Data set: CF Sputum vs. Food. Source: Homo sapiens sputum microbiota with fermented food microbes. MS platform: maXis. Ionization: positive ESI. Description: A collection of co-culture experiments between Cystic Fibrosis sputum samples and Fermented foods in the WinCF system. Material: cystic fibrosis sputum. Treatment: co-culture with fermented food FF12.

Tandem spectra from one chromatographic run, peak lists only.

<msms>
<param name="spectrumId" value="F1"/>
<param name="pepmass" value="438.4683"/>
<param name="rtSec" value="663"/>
<m_z>81.0695 106.0681 111.0845 132.1033 143.8431 161.0863 198.2008 214.2141 238.7661 242.2477 263.2802 312.3326 341.3702 390.3409 394.4084 420.1191 420.3758 438.4703</m_z>
<I>13 16 14 15 14 15 13 22 12 13 13 13 14 13 14 13 13 100</I>
</msms>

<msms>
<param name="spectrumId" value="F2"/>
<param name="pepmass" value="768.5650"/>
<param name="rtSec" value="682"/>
<m_z>120.9642 124.9982 145.9973 184.0733 185.0761 186.0874 203.1830 341.3026 341.3641 467.3719 468.4114 565.5500 627.5361 628.5529 629.5370 630.5474 709.5246 710.5121</m_z>
<I>22 22 17 100 12 13 13 16 12 19 13 14 28 17 17 13 18 14</I>
</msms>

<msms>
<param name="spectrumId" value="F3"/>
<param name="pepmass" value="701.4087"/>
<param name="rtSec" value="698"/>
<m_z>95.0837 97.0985 135.1185 184.0746 262.2554 279.2662 313.2742 325.2723 337.2773 339.2882 340.2971 364.2560 390.3133 560.5132 561.5206 606.5464 643.5209 701.4096</m_z>
<I>10 10 10 43 10 12 13 15 27 58 20 26 12 10 13 11 11 100</I>
</msms>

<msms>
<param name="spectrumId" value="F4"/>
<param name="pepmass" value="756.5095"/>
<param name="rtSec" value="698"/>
<m_z>96.0787 97.0757 98.0719 184.0733 184.1286 337.2784 339.2863 439.2047 495.2682 551.3256 552.3265 573.4897 607.3904 608.3942 613.5471 663.4519 664.4608 686.4400</m_z>
<I>4 12 6 100 3 3 3 3 8 13 6 3 14 8 3 14 8 3</I>
</msms>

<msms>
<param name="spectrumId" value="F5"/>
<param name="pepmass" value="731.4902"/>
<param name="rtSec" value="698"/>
<m_z>149.1261 184.0735 185.0748 337.2704 339.2862 340.2924 392.2919 551.3205 589.5800 607.3927 663.4519 685.4310 686.4376 686.5500 686.6733 687.4407 688.4433 728.4471</m_z>
<I>4 49 8 6 15 4 4 3 5 5 5 8 100 5 4 83 20 3</I>
</msms>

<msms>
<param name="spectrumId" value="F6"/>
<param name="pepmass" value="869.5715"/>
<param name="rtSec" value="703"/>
<m_z>106.0602 108.0677 124.0886 165.1142 184.0759 204.1483 206.1375 207.0833 207.1242 207.9939 208.0169 208.1134 209.1075 209.1535 212.1224 492.1469 798.5663 866.0565</m_z>
<I>9 8 13 27 11 7 13 7 100 7 9 23 15 9 7 7 7 7</I>
</msms>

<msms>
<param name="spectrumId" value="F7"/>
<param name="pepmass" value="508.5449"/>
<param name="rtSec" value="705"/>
<m_z>85.1025 88.0750 194.8095 252.1714 254.2827 256.2623 258.2737 259.2829 268.3000 274.2683 282.3177 284.2969 285.2964 286.3114 326.3630 464.5154 492.5495 508.5440</m_z>
<I>2 3 3 3 11 15 4 3 3 3 4 12 3 6 3 3 7 100</I>
</msms>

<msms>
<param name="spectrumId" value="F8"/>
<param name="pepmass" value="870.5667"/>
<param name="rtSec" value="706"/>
<m_z>150.0548 153.9120 165.1138 165.1431 184.0728 186.1245 204.1198 205.1761 206.0785 207.1239 208.1192 208.9231 209.1113 210.1190 213.1172 228.2085 628.6312 811.5735</m_z>
<I>12 13 38 13 11 13 22 11 12 100 20 13 20 12 23 14 13 11</I>
</msms>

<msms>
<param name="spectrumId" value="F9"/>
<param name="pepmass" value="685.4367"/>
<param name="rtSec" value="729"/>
<m_z>133.0836 148.0897 158.0963 175.1490 184.0729 268.2589 270.2878 278.2842 302.2500 308.3315 496.2639 498.0835 552.3362 554.3304 638.5465 682.1122 683.4783 685.4379</m_z>
<I>4 4 4 3 4 4 4 4 4 3 5 4 11 3 3 4 3 100</I>
</msms>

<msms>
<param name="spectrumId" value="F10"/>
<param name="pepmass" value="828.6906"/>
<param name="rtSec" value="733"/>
<m_z>165.1149 166.1054 184.0746 264.2675 265.2965 283.0181 384.4003 618.6066 630.6199 631.6172 632.6290 634.6362 648.6299 649.6266 687.6223 689.6451 810.6573 811.6831</m_z>
<I>12 17 100 32 13 16 12 14 42 18 12 18 29 15 15 19 14 14</I>
</msms>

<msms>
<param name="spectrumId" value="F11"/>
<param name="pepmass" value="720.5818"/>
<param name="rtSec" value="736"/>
<m_z>75.9636 120.9658 141.1779 184.0069 184.0730 185.0766 186.0771 227.1913 416.2485 417.2346 420.0042 551.3281 577.5109 605.5538 607.3752 663.4438 675.3082 718.5186</m_z>
<I>6 6 6 6 100 19 9 9 6 6 7 8 10 9 6 6 6 7</I>
</msms>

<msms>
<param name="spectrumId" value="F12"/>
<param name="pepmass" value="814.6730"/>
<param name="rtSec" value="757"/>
<m_z>81.0692 125.0014 181.9872 184.0730 185.0742 205.1100 264.2670 282.2781 445.0996 604.6008 616.6034 627.5328 634.6097 635.6079 636.6133 676.6139 796.6579 811.6371</m_z>
<I>9 6 5 100 8 5 18 6 6 5 15 5 8 5 5 6 9 7</I>
</msms>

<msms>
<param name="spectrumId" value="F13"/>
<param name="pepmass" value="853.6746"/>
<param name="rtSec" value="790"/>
<m_z>73.9433 184.0740 428.2205 495.5653 576.5076 577.5195 579.5291 670.6093 671.6119 711.6096 712.6285 792.5772 793.5994 794.5997 795.6080 850.6757 851.6792 853.6746</m_z>
<I>18 75 18 19 26 27 58 35 44 19 21 18 33 67 80 20 80 100</I>
</msms>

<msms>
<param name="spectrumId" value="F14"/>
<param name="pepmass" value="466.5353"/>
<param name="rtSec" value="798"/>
<m_z>86.0942 97.1023 125.0003 150.9920 157.0208 171.0195 183.0144 183.1246 184.0724 185.0780 195.9301 223.0896 229.9402 264.2691 270.1537 288.9560 390.9868 466.5351</m_z>
<I>9 11 10 9 10 10 13 11 26 11 9 9 10 14 9 9 10 100</I>
</msms>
